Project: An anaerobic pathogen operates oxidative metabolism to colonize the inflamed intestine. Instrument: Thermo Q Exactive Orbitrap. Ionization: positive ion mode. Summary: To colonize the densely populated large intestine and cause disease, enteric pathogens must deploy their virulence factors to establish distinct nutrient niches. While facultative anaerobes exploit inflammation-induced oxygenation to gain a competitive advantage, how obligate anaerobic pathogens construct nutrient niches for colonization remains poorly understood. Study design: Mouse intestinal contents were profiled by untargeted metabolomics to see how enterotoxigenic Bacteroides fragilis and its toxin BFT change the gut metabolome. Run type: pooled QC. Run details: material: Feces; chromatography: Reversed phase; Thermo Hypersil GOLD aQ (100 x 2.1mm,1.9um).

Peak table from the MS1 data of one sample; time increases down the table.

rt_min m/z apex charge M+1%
1.10 211.0713 8.6e5 - -
1.10 373.1715 7.8e5 - -
1.10 288.1080 6.7e5 - -
1.10 224.1129 6.6e5 - -
1.10 260.0877 6.5e5 - -
1.10 288.1190 6.2e5 - -
1.10 188.1030 5.2e5 - -
1.10 173.1159 4.9e5 - -
1.10 278.1345 4.7e5 - -
1.10 223.0812 4.6e5 - -
1.10 227.1390 4.1e5 - -
1.11 216.0979 2.5e6 - -
1.11 144.1020 2.4e6 - -
1.11 176.1282 2.2e6 - -
1.11 114.0913 2.0e6 - -
1.11 217.1184 1.8e6 - -
1.11 83.0496 1.8e6 - -
1.11 154.0499 1.7e6 - -
1.11 255.1451 1.7e6 - -
1.11 119.0832 1.6e6 - -
1.11 341.1816 1.4e6 - -
1.11 318.1296 1.4e6 - -
1.11 170.0924 1.4e6 - -
1.11 434.1515 1.4e6 - -
1.11 278.1234 1.2e6 - -
1.11 305.1454 1.1e6 - -
1.11 460.2029 1.1e6 - -
1.11 188.1212 1.0e6 - -
1.11 344.1557 9.8e5 - -
1.11 361.2074 9.3e5 - -
1.11 170.0812 9.2e5 - -
1.11 406.1567 9.0e5 - -
1.11 82.0656 8.7e5 - -
1.11 379.1822 8.5e5 - -
1.11 222.0542 8.3e5 - -
1.11 381.1504 8.3e5 - -
1.11 356.1816 8.2e5 - -
1.11 298.1032 7.5e5 - -
1.11 317.1090 6.9e5 - -
1.11 375.2350 6.7e5 - -
1.11 215.1027 6.5e5 - -
1.11 242.1023 6.4e5 - -
1.11 464.1619 6.2e5 - -
1.11 242.0956 6.1e5 - -
1.11 232.1292 6.1e5 - -
1.11 273.1556 6.0e5 - -
1.11 82.5376 5.9e5 - -
1.11 430.1925 5.7e5 - -
1.11 448.2040 4.7e5 - -
1.11 387.1621 4.4e5 - -
1.12 383.2287 2.5e6 - -
1.12 263.1236 2.4e6 - -
1.12 192.1181 1.8e6 - -
1.12 118.4121 1.5e6 - -
1.12 204.0325 1.5e6 - -
1.12 158.0924 1.4e6 - -
1.12 187.0714 1.3e6 - -
1.12 241.1295 1.3e6 - -
1.12 338.1820 1.1e6 - -
1.12 334.1606 9.8e5 - -
1.12 285.1082 8.6e5 - -
1.12 172.1080 7.4e5 - -
1.12 131.1035 7.0e5 - -
1.12 274.1396 5.5e5 - -
1.12 330.0927 5.2e5 - -
1.12 300.1190 3.5e5 - -
1.14 305.1343 2.6e6 - -
1.14 264.0713 2.1e6 - -
1.14 259.1038 2.0e6 - -
1.14 407.1408 2.0e6 - -
1.14 361.1826 2.0e6 - -
1.14 333.1401 1.5e6 - -
1.14 136.0618 1.5e6 - -
1.14 184.0605 1.5e6 - -
1.14 323.1810 1.3e6 - -
1.14 268.1038 1.3e6 - -
1.14 187.6236 1.2e6 - -
1.14 294.1183 1.0e6 - -
1.14 269.1607 9.9e5 - -
1.14 370.1354 9.5e5 - -
1.14 312.0825 7.8e5 - -
1.14 360.1034 7.4e5 - -
1.14 125.0709 7.3e5 - -
1.14 230.0771 6.7e5 - -
1.14 345.1037 6.4e5 - -
1.15 246.1812 2.6e6 - -
1.15 391.1457 2.5e6 - -
1.15 206.1023 2.3e6 - -
1.15 228.0979 2.2e6 - -
1.15 85.0846 1.6e6 - -
1.15 252.1705 1.5e6 - -
1.15 336.1398 1.5e6 - -
1.15 432.1716 1.3e6 - -
1.15 374.2030 1.2e6 - -
1.15 368.1555 1.2e6 - -
1.15 284.0987 1.2e6 - -
1.15 86.0968 1.2e6 - -
1.15 296.0988 9.9e5 - -
1.15 222.0874 9.8e5 - -
1.15 217.1548 9.8e5 - -
1.15 158.0812 9.6e5 - -
1.15 95.0606 9.1e5 - -
1.15 282.1187 9.1e5 - -
1.15 520.1878 8.9e5 - -
1.15 309.1290 7.8e5 - -
1.15 172.0968 7.6e5 - -
1.15 435.1358 7.2e5 - -
1.15 455.1880 6.5e5 - -
1.15 286.1503 6.2e5 - -
1.15 315.1661 5.5e5 - -
1.15 493.1408 5.4e5 - -
1.15 324.1292 4.9e5 - -
1.15 129.1022 4.8e5 - -
1.15 164.0454 4.6e5 - -
1.15 257.1243 4.4e5 - -
1.15 349.1603 4.2e5 - -
1.15 401.1776 3.6e5 - -
1.15 432.1360 3.2e5 - -
1.16 264.1076 2.7e6 - -
1.16 348.1764 2.6e6 - -
1.16 233.1132 2.3e6 - -
1.16 421.1563 2.1e6 - -
1.16 255.1338 2.1e6 - -
1.16 364.1349 2.0e6 - -
1.16 331.1609 2.0e6 - -
1.16 275.1237 1.9e6 - -
1.16 246.1449 1.7e6 - -
1.16 386.1657 1.6e6 - -
1.16 363.1508 1.5e6 - -
1.16 102.0914 1.4e6 - -
1.16 359.1922 1.3e6 - -
1.16 308.1701 1.3e6 - -
1.16 331.1245 1.1e6 - -
1.16 180.0999 1.1e6 - -
1.16 282.0641 8.7e5 - -
1.16 360.1761 8.5e5 - -
1.16 274.1873 8.0e5 - -
1.16 378.1503 7.9e5 - -
1.16 105.0679 7.8e5 - -
1.16 393.1614 7.5e5 - -
1.16 358.1347 7.1e5 - -
1.16 348.1398 7.1e5 - -
1.16 250.1285 7.1e5 - -
1.16 202.1075 6.2e5 - -
1.16 506.1730 5.9e5 - -
1.16 343.1609 5.6e5 - -
1.16 314.1443 5.2e5 - -
1.16 316.1138 5.0e5 - -
1.16 360.1394 4.9e5 - -
1.16 301.1142 4.8e5 - -
1.16 293.1340 4.7e5 - -
1.16 289.1140 4.3e5 - -
1.16 194.0483 4.0e5 - -
1.16 175.0602 3.9e5 - -
1.16 199.1190 3.9e5 - -
1.16 210.0761 3.6e5 - -
1.16 340.1240 3.2e5 - -
1.18 274.1032 2.6e6 - -
1.18 203.1026 2.5e6 - -
1.18 230.1136 2.5e6 - -
1.18 507.1570 2.2e6 - -
1.18 290.1346 2.1e6 - -
1.18 446.1516 1.8e6 - -
1.18 280.1390 1.7e6 - -
1.18 356.1550 1.7e6 - -
1.18 125.1302 1.6e6 - -
1.18 203.1391 1.5e6 - -
1.18 302.1346 1.4e6 - -
1.18 449.1514 1.2e6 - -
1.18 478.1781 1.2e6 - -
1.18 303.1551 1.1e6 - -
1.18 302.0982 1.1e6 - -
1.18 345.1765 1.0e6 - -
1.18 190.1184 1.0e6 - -
1.18 273.1193 1.0e6 - -
1.18 238.0921 9.5e5 - -
1.18 261.1444 9.4e5 - -
1.18 347.1557 9.3e5 - -
1.18 155.0815 9.3e5 - -
1.18 224.1393 9.2e5 - -
1.18 375.1507 8.2e5 - -
1.18 405.1613 8.1e5 - -
1.18 359.1195 7.2e5 - -
1.18 409.1817 6.8e5 - -
1.18 389.1301 6.5e5 - -
1.18 112.0869 6.1e5 - -
1.18 335.1449 5.9e5 - -
1.18 419.1769 5.2e5 - -
1.18 292.1500 5.1e5 - -
1.18 172.0604 5.0e5 - -
1.18 201.1234 4.8e5 - -
1.18 316.1500 4.7e5 - -
1.18 346.1242 4.6e5 - -
1.18 535.1991 4.3e5 - -
1.18 199.1077 4.2e5 - -
1.18 534.1667 4.2e5 - -
1.18 154.0863 3.8e5 - -
1.18 227.1027 3.7e5 - -
1.18 332.1086 3.3e5 - -
1.18 248.1128 3.1e5 - -
